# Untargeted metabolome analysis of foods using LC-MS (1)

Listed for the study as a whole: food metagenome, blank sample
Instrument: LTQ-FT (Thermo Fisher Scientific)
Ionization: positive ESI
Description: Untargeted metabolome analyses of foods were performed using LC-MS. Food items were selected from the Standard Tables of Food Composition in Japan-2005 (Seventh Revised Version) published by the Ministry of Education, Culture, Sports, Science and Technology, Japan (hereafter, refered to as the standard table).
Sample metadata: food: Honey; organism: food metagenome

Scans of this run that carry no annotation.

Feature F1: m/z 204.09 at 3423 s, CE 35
167.929 | 100; 113.914 | 65; 186.019 | 36; 126.027 | 33; 137.905 | 26; 144.046 | 16;
156.081 | 16; 95.940 | 16; 150.049 | 9

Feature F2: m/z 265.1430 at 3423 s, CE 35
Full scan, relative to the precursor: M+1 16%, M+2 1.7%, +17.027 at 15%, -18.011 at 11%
248.080 | 100; 220.072 | 13; 249.108 | 9; 230.236 | 9; 175.974 | 5; 152.031 | 5;
178.136 | 5; 208.958 | 4; 221.045 | 4

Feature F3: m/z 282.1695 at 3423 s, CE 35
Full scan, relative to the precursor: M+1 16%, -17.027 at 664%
264.834 | 100; 227.147 | 8; 273.240 | 7; 192.088 | 5

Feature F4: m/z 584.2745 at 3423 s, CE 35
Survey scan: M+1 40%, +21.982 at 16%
421.320 | 100; 420.319 | 90; 439.425 | 76; 438.339 | 72; 321.004 | 4

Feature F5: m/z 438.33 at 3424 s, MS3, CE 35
204.023 | 100; 292.351 | 90; 421.385 | 32; 147.120 | 27; 420.381 | 20; 275.314 | 13;
218.199 | 9; 274.262 | 6; 367.002 | 5; 221.089 | 5; 339.427 | 5; 172.109 | 5

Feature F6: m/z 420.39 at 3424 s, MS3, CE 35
217.090 | 100; 204.184 | 67; 203.123 | 59; 275.229 | 46; 218.235 | 21; 274.360 | 10;
146.948 | 7; 350.017 | 4

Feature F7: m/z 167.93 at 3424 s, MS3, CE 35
109.987 | 100; 125.956 | 92; 149.911 | 49; 137.906 | 34; 127.002 | 16; 122.006 | 15;
123.808 | 6; 95.986 | 6; 140.067 | 6

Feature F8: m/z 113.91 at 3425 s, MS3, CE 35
95.938 | 100

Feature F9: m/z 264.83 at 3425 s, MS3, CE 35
219.213 | 100; 236.120 | 90; 95.781 | 59; 245.986 | 48; 181.946 | 45; 202.328 | 38;
179.130 | 38; 235.392 | 36; 247.170 | 23; 108.914 | 10

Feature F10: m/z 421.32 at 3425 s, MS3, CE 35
204.290 | 100; 276.347 | 80; 205.242 | 42; 203.210 | 32; 218.421 | 29; 217.064 | 28;
275.260 | 26; 274.149 | 12; 148.083 | 11; 394.520 | 8

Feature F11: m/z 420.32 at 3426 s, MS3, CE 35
204.239 | 100; 203.118 | 81; 217.079 | 57; 218.044 | 48; 146.875 | 48; 275.293 | 23;
205.112 | 21; 276.116 | 11; 147.988 | 7; 274.231 | 7

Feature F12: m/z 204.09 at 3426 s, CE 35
168.036 | 100; 113.991 | 64; 186.076 | 32; 137.988 | 27; 126.057 | 17; 155.933 | 17;
95.955 | 13; 143.976 | 11; 149.940 | 8

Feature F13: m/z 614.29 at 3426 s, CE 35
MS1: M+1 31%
468.353 | 100; 420.486 | 92; 450.304 | 89; 438.371 | 54; 573.621 | 6; 605.795 | 5;
452.457 | 5; 275.314 | 5; 578.288 | 5

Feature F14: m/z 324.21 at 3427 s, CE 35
268.231 | 100; 306.313 | 6

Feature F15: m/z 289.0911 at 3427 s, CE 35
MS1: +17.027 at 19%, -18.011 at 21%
270.916 | 100; 126.891 | 43; 280.133 | 38; 252.993 | 30; 243.177 | 12; 234.930 | 12;
144.969 | 11; 244.183 | 11; 217.167 | 9; 162.966 | 8; 199.016 | 7; 229.024 | 6;
211.168 | 5; 152.953 | 5; 168.909 | 4; 275.831 | 4

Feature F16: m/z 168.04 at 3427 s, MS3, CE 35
149.968 | 100; 109.991 | 99; 126.027 | 63; 137.979 | 49; 126.920 | 17; 121.999 | 15

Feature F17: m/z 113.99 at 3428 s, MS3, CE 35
95.825 | 100

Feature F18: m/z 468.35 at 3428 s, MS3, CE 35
234.167 | 100; 204.068 | 89; 292.333 | 61; 322.217 | 48; 451.332 | 39; 450.434 | 35;
248.008 | 16; 457.778 | 13; 305.181 | 12; 220.893 | 11; 147.050 | 10; 274.374 | 8;
134.037 | 7; 264.826 | 6; 348.357 | 5

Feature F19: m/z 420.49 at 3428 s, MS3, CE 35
275.319 | 100; 217.162 | 96; 203.155 | 85; 204.192 | 77; 274.236 | 77; 218.375 | 38;
147.081 | 23; 348.898 | 15

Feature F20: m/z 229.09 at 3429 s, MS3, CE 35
201.137 | 100; 186.991 | 94; 211.112 | 61; 173.071 | 22; 183.144 | 18; 159.084 | 11;
170.046 | 6; 196.143 | 6; 156.996 | 6; 193.077 | 4; 121.029 | 4; 169.108 | 4;
185.154 | 4

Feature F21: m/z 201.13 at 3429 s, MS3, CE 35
173.088 | 100; 183.206 | 18; 159.195 | 15; 144.996 | 5; 91.021 | 5; 186.089 | 5

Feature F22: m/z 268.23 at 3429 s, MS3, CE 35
212.046 | 100; 252.172 | 7

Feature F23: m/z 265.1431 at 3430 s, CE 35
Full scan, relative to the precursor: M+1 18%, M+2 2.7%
247.041 | 100; 229.027 | 22; 219.029 | 18; 209.053 | 12; 205.026 | 10; 220.158 | 9;
201.104 | 5; 151.140 | 4

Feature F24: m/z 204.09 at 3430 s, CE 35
167.921 | 100; 113.976 | 67; 186.023 | 36; 137.940 | 35; 125.990 | 24; 156.005 | 20;
143.954 | 14; 149.939 | 8; 126.945 | 4

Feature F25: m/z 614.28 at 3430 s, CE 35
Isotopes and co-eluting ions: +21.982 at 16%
468.321 | 100; 450.395 | 77; 420.327 | 31; 438.355 | 18; 596.408 | 7; 578.101 | 6;
254.217 | 5

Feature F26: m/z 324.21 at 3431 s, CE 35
268.135 | 100

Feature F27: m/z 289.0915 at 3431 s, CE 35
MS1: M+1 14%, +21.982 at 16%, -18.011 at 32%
271.119 | 100; 126.947 | 88; 252.777 | 33; 280.018 | 14; 222.953 | 14; 217.247 | 12;
144.981 | 11; 169.072 | 10; 243.163 | 9; 259.139 | 9; 200.830 | 8; 211.028 | 8;
260.993 | 7; 229.271 | 7; 194.977 | 6; 235.062 | 6; 200.101 | 6; 171.163 | 5;
190.868 | 5; 245.100 | 4; 246.148 | 4

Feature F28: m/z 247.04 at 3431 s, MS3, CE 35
229.124 | 100; 201.092 | 19; 219.194 | 15; 191.008 | 13; 187.272 | 8

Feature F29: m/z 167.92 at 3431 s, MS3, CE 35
109.882 | 100; 149.977 | 60; 126.025 | 44; 138.071 | 37; 122.186 | 11; 126.892 | 10;
139.783 | 5

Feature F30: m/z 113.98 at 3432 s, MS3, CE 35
95.930 | 100

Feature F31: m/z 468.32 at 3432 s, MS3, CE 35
234.210 | 100; 451.286 | 50; 204.141 | 46; 292.229 | 35; 322.158 | 28; 177.235 | 13;
397.137 | 12; 275.266 | 12; 317.608 | 12; 304.274 | 6; 348.557 | 5; 147.106 | 5;
221.017 | 5; 155.067 | 4

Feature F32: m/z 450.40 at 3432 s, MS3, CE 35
217.255 | 100; 234.125 | 72; 275.171 | 70; 305.386 | 61; 204.120 | 55; 247.184 | 54;
203.039 | 50; 146.928 | 31; 304.666 | 26; 274.242 | 26; 233.232 | 25; 435.437 | 23;
219.199 | 20; 177.136 | 10; 341.330 | 9; 328.384 | 5

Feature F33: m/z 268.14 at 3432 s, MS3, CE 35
212.160 | 100; 252.116 | 5

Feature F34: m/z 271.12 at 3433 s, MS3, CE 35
253.084 | 100; 243.135 | 26; 193.242 | 16; 184.887 | 15; 229.250 | 15; 162.952 | 15;
224.918 | 15; 227.071 | 12; 167.040 | 8; 109.037 | 8; 204.909 | 8; 201.016 | 8;
146.609 | 7; 211.058 | 6; 217.069 | 5

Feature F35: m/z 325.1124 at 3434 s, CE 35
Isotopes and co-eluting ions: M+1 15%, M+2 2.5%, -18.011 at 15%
288.910 | 100; 268.201 | 89; 269.266 | 44; 307.104 | 25; 270.974 | 25; 258.921 | 17;
162.900 | 11; 252.927 | 9; 144.981 | 8; 216.996 | 4

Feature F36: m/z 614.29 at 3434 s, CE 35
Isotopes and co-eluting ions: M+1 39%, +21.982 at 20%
450.391 | 100; 468.270 | 70; 420.275 | 27; 438.431 | 18

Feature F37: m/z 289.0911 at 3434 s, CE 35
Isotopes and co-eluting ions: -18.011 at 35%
271.180 | 100; 126.889 | 53; 253.078 | 29; 145.077 | 9; 199.153 | 8; 225.148 | 8;
243.070 | 7; 280.095 | 7; 231.051 | 6; 213.195 | 5; 235.030 | 5; 222.801 | 5;
181.118 | 5; 169.055 | 5; 226.890 | 5; 157.106 | 4

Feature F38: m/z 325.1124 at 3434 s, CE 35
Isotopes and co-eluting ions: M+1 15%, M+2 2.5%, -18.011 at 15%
269.192 | 100; 290.070 | 67; 268.280 | 30; 308.166 | 29; 270.194 | 25; 272.109 | 14;
307.228 | 8; 280.217 | 7; 254.133 | 7; 228.230 | 6; 215.019 | 5; 163.098 | 5;
217.756 | 4; 238.018 | 4

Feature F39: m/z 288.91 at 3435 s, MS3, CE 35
165.133 | 100; 253.131 | 100; 243.338 | 71; 271.178 | 43; 207.223 | 32; 261.226 | 26

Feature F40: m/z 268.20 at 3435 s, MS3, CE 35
212.055 | 100; 252.173 | 5; 213.011 | 4
